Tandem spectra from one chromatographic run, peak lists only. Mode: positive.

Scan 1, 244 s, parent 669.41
[249.15,39],[249.18,61]
[289.02,56],[307.08,42]
[337.16,100],[345.17,49]
[374.78,54],[377.15,61]
[379.23,26],[393.41,11]
[429.90,56],[437.11,70]
[444.28,42],[454.91,84]
[555.80,49],[557.66,81]
[604.15,56],[627.02,47]
[630.81,61],[659.12,56]
[659.91,44],[664.03,65]
[664.40,37],[667.24,40]
[669.38,65],[669.42,63]

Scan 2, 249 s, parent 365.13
[118.17,7],[191.02,5]
[205.13,5],[208.99,5]
[238.71,5],[243.02,4]
[253.11,6],[261.22,6]
[269.37,4],[273.50,4]
[277.79,6],[286.61,4]
[295.34,4],[297.09,7]
[301.03,8],[303.94,4]
[319.39,7],[323.08,4]
[327.06,4],[349.23,6]
[352.02,6],[361.78,2]
[363.41,3],[365.05,7]
[365.13,100],[365.19,6]
[365.28,3],[365.38,2]
[365.44,3]

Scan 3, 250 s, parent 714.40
[132.20,23],[133.08,39]
[133.33,27],[236.14,37]
[262.92,34],[293.13,30]
[329.11,37],[340.20,33]
[377.21,33],[384.85,35]
[417.05,36],[435.28,31]
[441.09,30],[510.84,39]
[530.35,35],[628.27,33]
[639.75,20],[650.20,22]
[669.20,11],[669.88,14]
[711.91,81],[712.39,32]
[712.53,30],[714.38,46]
[714.44,100],[714.71,37]

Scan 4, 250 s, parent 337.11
[108.74,26],[111.11,33]
[119.09,15],[119.90,19]
[140.15,21],[155.20,32]
[159.00,38],[176.15,27]
[180.94,4],[216.95,31]
[219.53,24],[246.12,22]
[264.96,35],[299.06,29]
[303.30,12],[314.04,29]
[314.48,35],[315.14,20]
[319.08,27],[335.21,29]
[337.10,100],[337.18,40]
[337.21,29]

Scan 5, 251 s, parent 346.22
[109.49,37],[115.98,31]
[145.25,35],[150.57,23]
[189.98,20],[219.03,21]
[230.14,56],[231.96,20]
[233.08,30],[249.35,26]
[256.03,23],[261.10,36]
[262.94,29],[264.44,45]
[265.00,38],[268.06,35]
[275.13,37],[279.90,21]
[283.03,33],[286.20,32]
[288.92,16],[289.14,14]
[291.53,20],[298.17,25]
[298.98,34],[307.44,29]
[310.92,26],[311.22,22]
[312.87,31],[314.14,14]
[323.00,32],[326.20,33]
[329.14,23],[331.10,21]
[340.20,12],[346.22,100]

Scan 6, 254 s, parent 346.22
[92.59,11],[96.94,11]
[106.03,13],[117.08,10]
[138.46,10],[140.96,10]
[150.71,13],[158.11,17]
[163.07,13],[164.08,14]
[174.08,11],[214.91,10]
[215.12,14],[230.14,35]
[231.14,17],[233.07,19]
[238.45,11],[240.87,16]
[251.97,11],[262.97,14]
[271.16,10],[286.20,11]
[286.22,11],[287.95,13]
[292.12,21],[293.18,18]
[295.09,11],[301.85,17]
[313.02,12],[314.18,8]
[319.06,8],[331.06,8]
[342.87,14],[346.07,14]
[346.22,100],[346.27,21]

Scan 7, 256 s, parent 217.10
[76.14,27],[117.88,36]
[153.13,34],[157.61,34]
[181.16,29],[182.95,37]
[195.07,33],[198.91,41]
[202.62,34],[215.11,36]
[217.08,41],[217.10,100]

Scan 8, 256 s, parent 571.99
[120.98,22],[135.11,9]
[187.10,25],[205.13,23]
[219.78,19],[230.91,17]
[257.81,32],[261.15,22]
[289.20,20],[292.93,20]
[309.19,18],[364.22,20]
[365.14,18],[373.57,26]
[375.21,24],[384.98,23]
[418.88,29],[457.12,10]
[460.02,27],[477.85,7]
[481.17,14],[498.51,24]
[526.50,35],[537.31,23]
[542.97,26],[551.41,21]
[553.25,14],[564.99,33]
[566.22,7],[569.03,27]
[570.33,25],[571.99,94]
[572.03,9],[572.32,100]

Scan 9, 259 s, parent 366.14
[136.84,32],[190.57,55]
[211.09,49],[223.11,60]
[254.05,51],[281.94,32]
[283.91,25],[298.89,38]
[307.15,51],[312.98,48]
[322.68,49],[343.16,58]
[348.71,45],[349.15,40]
[360.21,18],[363.29,49]
[363.85,33],[365.79,29]
[365.86,22],[366.04,25]
[366.14,100],[366.23,38]
[366.51,16]

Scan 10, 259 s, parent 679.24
[227.14,22],[230.96,38]
[265.16,41],[337.11,17]
[339.13,35],[348.89,61]
[351.72,53],[365.13,100]
[366.02,29],[402.34,5]
[522.30,43],[529.14,31]
[539.27,37],[548.00,14]
[550.05,33],[555.88,26]
[578.83,26],[587.72,32]
[617.38,10],[619.08,21]
[630.99,19],[653.07,25]

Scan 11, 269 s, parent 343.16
[105.07,30],[106.04,45]
[120.58,37],[163.07,100]
[191.55,5],[205.13,29]
[321.21,30],[323.30,37]
[341.21,28],[342.89,29]
[343.21,41]

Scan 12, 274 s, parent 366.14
[85.60,56],[189.86,56]
[225.17,60],[229.47,74]
[262.99,26],[268.70,37]
[271.99,79],[314.01,65]
[325.05,58],[326.71,58]
[330.13,45],[341.09,53]
[366.14,100]

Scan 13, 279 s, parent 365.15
[94.94,7],[132.51,2]
[147.27,7],[147.48,5]
[171.02,7],[183.15,7]
[208.11,7],[209.97,10]
[230.11,12],[230.98,10]
[233.07,7],[241.05,10]
[245.54,8],[251.15,8]
[282.90,10],[283.15,7]
[285.17,10],[285.59,8]
[302.13,5],[302.26,8]
[304.26,14],[309.21,6]
[322.94,7],[325.68,1]
[334.64,10],[344.42,3]
[345.99,2],[353.71,5]
[363.19,10],[363.25,6]
[364.78,4],[364.93,9]
[365.02,8],[365.13,100]

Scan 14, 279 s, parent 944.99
[139.53,42],[202.07,48]
[205.12,54],[216.76,9]
[233.06,49],[371.15,58]
[430.01,97],[447.91,31]
[695.72,52],[720.15,42]
[753.18,29],[792.23,100]
[798.76,63],[813.19,38]
[844.06,62],[861.71,57]
[873.62,65],[884.67,18]
[891.76,60],[942.00,74]
[944.97,35],[945.03,48]

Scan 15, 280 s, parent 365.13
[75.81,5],[121.58,5]
[131.73,6],[142.50,8]
[161.02,5],[162.92,5]
[171.55,5],[210.51,7]
[214.75,7],[215.06,5]
[221.10,2],[241.87,4]
[243.11,5],[249.08,2]
[262.30,6],[264.85,5]
[267.62,7],[280.58,2]
[287.06,10],[289.10,7]
[296.92,6],[299.96,4]
[305.74,7],[309.90,7]
[311.50,4],[320.96,6]
[322.26,9],[336.88,6]
[341.32,7],[349.23,5]
[363.19,4],[364.90,4]
[364.96,7],[365.14,100]
[365.23,10],[365.33,3]

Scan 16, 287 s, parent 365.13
[102.82,13],[122.04,8]
[156.06,9],[209.90,7]
[233.07,11],[251.97,14]
[252.03,11],[281.24,12]
[301.06,12],[311.11,14]
[311.94,13],[326.07,8]
[340.88,8],[342.53,7]
[361.18,6],[363.17,9]
[365.13,100],[365.19,8]

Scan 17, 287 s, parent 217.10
[76.12,28],[140.95,23]
[158.97,14],[164.07,36]
[167.43,32],[170.09,29]
[197.15,52],[200.12,22]
[211.06,29],[215.09,19]
[217.10,100],[217.45,11]

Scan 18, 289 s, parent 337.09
[105.31,12],[149.15,14]
[157.70,12],[158.01,10]
[214.16,6],[238.03,18]
[249.34,16],[265.05,17]
[270.38,14],[275.33,19]
[290.35,13],[296.26,13]
[298.41,5],[315.03,16]
[316.63,20],[332.32,21]
[335.12,19],[335.23,17]
[337.10,100],[337.20,7]

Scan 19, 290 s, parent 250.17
[83.23,14],[95.08,13]
[112.31,12],[112.72,14]
[115.95,6],[135.59,14]
[136.08,12],[149.10,20]
[162.01,15],[182.09,11]
[187.30,5],[193.32,4]
[203.10,15],[207.13,9]
[230.59,15],[241.82,4]
[245.05,14],[249.94,16]
[250.17,100],[250.45,4]

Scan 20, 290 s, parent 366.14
[100.40,39],[155.97,17]
[182.23,34],[213.05,39]
[213.27,5],[252.11,17]
[266.11,35],[277.63,30]
[297.10,34],[301.06,30]
[307.15,35],[307.38,5]
[311.62,45],[317.83,30]
[331.50,31],[341.09,16]
[359.24,19],[366.14,100]
[366.19,36]

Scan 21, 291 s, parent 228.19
[105.07,59],[109.10,27]
[111.12,43],[119.45,49]
[129.09,50],[134.10,25]
[151.14,39],[167.96,32]
[169.80,12],[175.15,46]
[193.16,32],[194.17,41]
[209.15,31],[211.17,100]
[211.20,29],[212.16,39]
[213.14,39],[228.19,62]

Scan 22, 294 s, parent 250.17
[100.48,4],[115.96,10]
[116.92,8],[121.04,11]
[130.63,10],[131.79,10]
[135.05,5],[135.07,4]
[164.53,11],[190.12,10]
[195.96,7],[198.36,5]
[205.04,6],[209.36,10]
[210.05,8],[211.99,8]
[212.99,8],[233.13,3]
[235.00,4],[246.47,6]
[247.99,11],[248.61,4]
[250.18,100],[250.54,8]

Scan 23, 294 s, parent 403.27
[78.72,19],[105.95,18]
[111.01,23],[111.60,9]
[133.01,20],[135.36,22]
[148.25,13],[170.92,9]
[177.62,12],[226.22,50]
[226.28,6],[226.49,7]
[227.21,14],[227.26,6]
[228.24,17],[258.47,25]
[263.10,25],[265.04,18]
[268.72,16],[270.24,100]
[271.24,14],[284.22,12]
[312.15,13],[332.84,13]
[333.67,18],[359.24,13]
[361.93,13],[403.15,15]
[403.28,18]

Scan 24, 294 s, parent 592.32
[173.55,24],[208.94,18]
[250.19,26],[260.78,9]
[272.74,22],[319.00,17]
[365.13,100],[366.13,29]
[403.12,18],[420.85,14]
[463.25,25],[481.21,11]
[500.86,19],[536.51,19]

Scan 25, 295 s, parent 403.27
[88.47,18],[95.10,15]
[117.74,4],[121.96,10]
[145.10,14],[162.50,12]
[175.64,11],[184.54,11]
[221.15,10],[225.68,11]
[226.05,14],[226.22,100]
[227.05,9],[227.22,27]
[270.22,12],[270.25,13]
[273.10,8],[274.04,7]
[288.92,10],[293.08,11]
[337.09,6],[364.94,5]
[384.33,11],[393.34,9]
[403.28,5],[403.36,9]

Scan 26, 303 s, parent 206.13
[126.90,88],[143.73,73]
[147.07,76],[155.62,100]
[178.12,100],[190.84,68]
[196.13,98],[204.48,56]
[206.13,76],[206.40,61]

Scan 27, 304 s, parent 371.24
[82.06,9],[104.55,24]
[178.51,12],[199.10,27]
[225.11,37],[235.58,20]
[311.05,36],[329.07,24]
[329.20,24],[332.22,18]
[336.04,7],[338.87,37]
[356.21,20],[369.30,34]
[371.15,31],[371.20,20]
[371.24,100]

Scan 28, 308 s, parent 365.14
[109.38,8],[132.86,6]
[136.07,7],[221.01,7]
[223.19,9],[223.91,8]
[226.58,6],[230.02,10]
[243.11,6],[253.61,7]
[255.30,12],[269.57,4]
[289.18,9],[300.88,4]
[308.08,8],[316.23,3]
[331.20,8],[365.13,100]

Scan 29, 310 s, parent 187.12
[94.07,4],[121.54,11]
[125.98,42],[163.11,35]
[169.09,41],[187.12,100]

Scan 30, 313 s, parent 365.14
[98.58,11],[116.04,11]
[116.07,3],[116.43,8]
[135.05,11],[165.57,9]
[189.03,8],[210.67,6]
[222.77,6],[222.87,11]
[235.12,8],[250.90,9]
[271.50,12],[278.65,5]
[300.19,8],[300.75,13]
[311.94,8],[322.53,8]
[354.28,12],[359.26,9]
[361.33,5],[361.43,5]
[362.11,5],[363.18,9]
[365.13,100],[365.32,8]
[365.40,8],[365.47,3]

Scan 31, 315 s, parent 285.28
[99.51,26],[99.95,18]
[104.07,36],[107.69,43]
[113.06,27],[121.10,25]
[130.75,10],[136.12,34]
[142.35,24],[167.82,41]
[175.19,32],[180.03,26]
[183.09,18],[193.38,24]
[200.84,12],[204.41,31]
[225.01,12],[229.23,11]
[231.05,20],[245.18,22]
[247.17,16],[248.24,22]
[262.08,28],[267.27,31]
[268.27,33],[283.03,23]
[283.12,34],[283.18,25]
[283.22,23],[283.36,22]
[285.22,34],[285.28,100]
[285.32,25]

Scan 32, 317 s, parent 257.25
[107.08,38],[114.45,36]
[135.94,36],[160.92,43]
[187.01,44],[196.96,51]
[205.16,34],[214.03,26]
[215.00,13],[220.01,46]
[257.10,26],[257.24,100]

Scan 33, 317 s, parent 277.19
[103.50,45],[132.57,5]
[170.96,26],[199.05,41]
[220.93,36],[236.05,35]
[240.89,20],[274.03,29]
[275.09,32],[277.15,34]
[277.18,100]

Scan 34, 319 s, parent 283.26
[79.97,91],[121.10,75]
[153.36,80],[162.03,98]
[193.20,14],[214.53,100]
[245.76,34],[259.28,59]
[268.26,70],[281.14,91]
[283.16,98],[283.20,80]
[283.27,66]

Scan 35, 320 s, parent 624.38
[245.64,30],[262.13,22]
[280.91,22],[281.13,15]
[297.12,24],[298.88,18]
[310.27,18],[321.90,30]
[337.11,100],[347.94,11]
[408.82,15],[437.15,8]
[440.83,11],[444.89,15]
[470.94,22],[529.25,19]
[535.03,20],[538.89,18]
[565.85,18],[571.09,20]
[588.28,17],[598.63,13]
[621.38,20],[621.44,12]

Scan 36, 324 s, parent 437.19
[92.01,18],[93.17,24]
[98.15,31],[109.61,10]
[115.28,41],[152.94,5]
[184.06,18],[226.04,31]
[231.04,18],[233.83,21]
[235.11,18],[251.18,5]
[258.10,24],[323.13,32]
[334.87,37],[352.92,23]
[361.68,13],[376.24,21]
[380.81,31],[383.12,23]
[402.86,16],[420.76,47]
[435.22,25],[435.32,31]
[437.19,100],[437.24,28]
[437.29,24]

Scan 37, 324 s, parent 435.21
[155.07,24],[172.38,24]
[219.58,34],[223.84,21]
[233.08,26],[234.15,25]
[235.12,19],[276.16,26]
[292.91,41],[299.28,29]
[326.20,27],[328.93,19]
[336.46,7],[336.66,4]
[357.36,20],[365.14,27]
[390.89,14],[396.14,18]
[409.22,18],[428.24,10]
[432.76,29],[435.22,100]
[435.46,15]

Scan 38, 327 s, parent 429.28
[135.05,31],[263.15,25]
[307.15,31],[323.89,18]
[367.18,25],[371.96,26]
[387.24,51],[422.53,24]
[426.28,28],[427.77,12]
[429.18,33],[429.22,31]
[429.29,100],[429.40,28]

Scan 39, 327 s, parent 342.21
[105.04,75],[163.07,100]
[164.08,29],[175.74,5]
[205.13,28],[221.12,35]
[258.94,28],[276.10,32]
[339.05,10],[340.11,17]
[340.62,15],[342.22,49]
[342.27,54]

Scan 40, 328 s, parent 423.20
[124.31,42],[177.05,30]
[245.79,27],[273.03,31]
[273.45,40],[327.15,50]
[330.23,32],[339.19,21]
[384.19,28],[402.12,45]
[407.30,38],[414.77,34]
[421.24,40],[423.20,100]
[423.24,42]

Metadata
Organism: Homo sapiens
Instrument: maXis
Extract: ethanol-water (1:1)
Method: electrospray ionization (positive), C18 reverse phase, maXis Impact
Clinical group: healthy
Material: skin swab
Study: 3D molecular analysis of skin surface -man -Woman. MS/MS Data
